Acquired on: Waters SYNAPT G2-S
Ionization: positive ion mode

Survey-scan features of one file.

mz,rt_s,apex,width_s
567.731,662,3.9e2,12
496.339,662,5.9e2,26
1097.301,662,3.0e2,15
1056.335,662,2.6e2,19
282.279,662,1.9e2,6
542.274,662,1.8e2,7
475.649,663,5.7e2,8
301.282,663,3.6e2,17
1090.286,664,5.6e2,19
950.291,664,4.0e2,13
133.066,664,1.7e2,7
1008.357,666,5.0e2,10
327.235,666,3.4e2,39
499.358,666,2.6e2,11
226.218,666,2.5e2,8
345.246,666,2.3e2,11
325.216,666,2.2e2,5
496.343,666,5.1e2,8
171.150,666,4.1e2,6
771.513,666,3.9e2,29
579.228,666,3.8e2,18
300.293,666,3.4e2,6
787.482,666,3.3e2,9
262.130,666,3.3e2,8
489.665,666,2.2e2,6
293.210,666,2.0e2,10
350.255,666,1.8e2,8
124.964,666,1.7e2,13
885.544,666,5.9e2,21
1049.818,666,5.4e2,11
329.249,666,5.2e2,33
1091.288,666,5.0e2,6
504.680,666,5.0e2,12
59.060,666,4.2e2,7
194.118,666,3.7e2,10
423.289,666,3.3e2,4
911.580,666,3.3e2,10
344.299,666,3.1e2,32
1034.397,666,2.1e2,12
381.087,666,1.6e2,8
1133.457,666,5.4e2,12
1030.293,666,4.6e2,23
476.193,666,3.3e2,7
1060.808,666,3.1e2,7
374.309,666,2.9e2,11
610.202,666,2.4e2,14
443.267,666,1.8e2,8
111.092,668,6.1e2,9
972.365,668,5.0e2,7
344.582,668,4.1e2,6
629.395,668,2.6e2,36
376.063,668,2.1e2,10
385.238,668,1.7e2,6
339.228,668,1.6e2,10
528.170,668,1.6e2,10
329.252,672,5.7e2,18
1076.317,672,3.9e2,42
308.207,672,2.2e2,22
688.154,672,5.8e2,12
393.309,672,4.9e2,10
1060.818,672,4.8e2,11
1071.306,672,4.5e2,36
928.539,672,4.2e2,17
605.535,672,3.4e2,10
514.668,672,2.5e2,22
425.164,672,2.3e2,5
137.134,674,3.5e2,3
514.678,674,3.0e2,5
797.534,674,2.9e2,15
579.528,674,2.0e2,12
1082.798,674,1.9e2,9
644.319,674,3.0e2,6
772.520,674,1.9e2,4
592.304,676,4.5e2,10
1096.301,676,4.3e2,20
409.287,676,2.9e2,13
593.314,676,2.8e2,13
885.538,676,4.8e2,4
1055.344,676,4.5e2,11
103.076,676,3.7e2,11
149.061,676,3.4e2,5
641.546,676,3.3e2,17
639.278,676,2.8e2,5
1035.359,676,2.7e2,24
476.198,677,4.6e2,13
441.278,677,4.3e2,26
902.517,677,2.9e2,3
1112.260,677,2.9e2,17
527.667,677,4.7e2,7
1028.323,677,4.3e2,4
194.118,677,4.1e2,9
691.093,677,3.5e2,2
629.337,677,1.7e2,7
1049.330,677,5.8e2,12
688.159,677,5.6e2,15
386.068,677,5.5e2,3
787.488,677,4.9e2,11
901.515,677,4.7e2,4
622.335,677,3.8e2,14
545.643,677,3.6e2,56
424.659,677,3.5e2,8
283.263,677,3.1e2,29
254.248,677,2.7e2,1
373.338,677,1.6e2,2
279.233,677,5.8e2,8
1090.285,677,5.4e2,14
813.511,677,3.4e2,8
581.311,677,3.3e2,10
608.276,677,3.1e2,16
561.218,677,2.1e2,8
651.534,677,1.9e2,8
346.310,677,1.8e2,9
301.283,678,4.3e2,24
330.321,678,4.1e2,15
1060.319,678,3.9e2,9
150.113,678,3.1e2,13
187.146,678,2.8e2,14
270.271,678,2.8e2,7
641.297,678,2.3e2,16
397.285,678,2.2e2,2
417.337,678,1.8e2,4
475.693,678,3.8e2,10
798.529,678,2.3e2,7
523.261,680,6.1e2,8
571.329,680,5.9e2,6
643.311,680,4.7e2,11
1082.795,680,3.0e2,7
1030.405,681,4.1e2,8
521.341,681,3.8e2,10
1034.335,681,2.6e2,7
567.313,681,2.2e2,7
106.088,681,2.0e2,10
502.674,683,2.5e2,8
1030.423,683,1.8e2,8
814.563,684,3.5e2,11
593.329,684,2.6e2,10
161.133,684,2.0e2,12
527.676,684,4.9e2,10
545.245,684,4.4e2,4
913.565,684,3.6e2,10
423.290,684,3.5e2,6
888.568,684,3.1e2,5
952.397,684,1.7e2,6
570.326,685,3.7e2,4
399.178,685,3.4e2,11
604.330,685,3.1e2,4
812.530,686,4.6e2,8
788.496,686,2.7e2,8
359.241,686,2.1e2,6
1061.316,686,1.8e2,11
241.236,687,5.0e2,4
415.152,687,3.6e2,14
95.086,687,2.8e2,13
411.028,687,1.9e2,8
1030.285,687,2.2e2,5
1091.278,687,2.0e2,5
103.076,687,3.7e2,28
535.656,687,3.4e2,4
228.269,687,3.1e2,28
140.002,687,3.0e2,5
424.662,687,2.9e2,6
262.130,687,2.7e2,13
476.192,687,2.6e2,2
606.545,687,1.8e2,7
834.523,688,4.5e2,8
175.134,688,3.2e2,43
170.129,688,3.2e2,29
1060.809,688,3.1e2,10
409.284,688,2.9e2,23
337.105,688,2.8e2,4
1004.330,688,2.8e2,17
236.167,688,2.2e2,11
772.515,688,3.4e2,10
788.486,688,3.0e2,9
124.965,688,2.1e2,7
399.182,688,1.7e2,5
187.143,690,3.6e2,7
517.676,690,2.5e2,12
1050.319,690,2.3e2,22
1071.806,690,2.2e2,7
149.060,690,1.9e2,14
788.543,690,4.5e2,16
212.200,690,2.4e2,13
1060.318,690,2.3e2,7
889.567,690,1.8e2,10
1006.359,691,3.8e2,7
281.247,691,2.8e2,33
198.991,691,1.7e2,6
341.095,692,6.1e2,14
928.527,692,4.6e2,12
327.078,692,4.4e2,19
443.299,692,4.2e2,9
496.339,692,3.7e2,9
1076.314,692,2.9e2,11
651.537,692,2.7e2,7
951.405,692,2.5e2,7
850.498,692,2.0e2,8
445.223,695,4.3e2,6
654.558,695,3.7e2,26
403.320,695,3.4e2,12
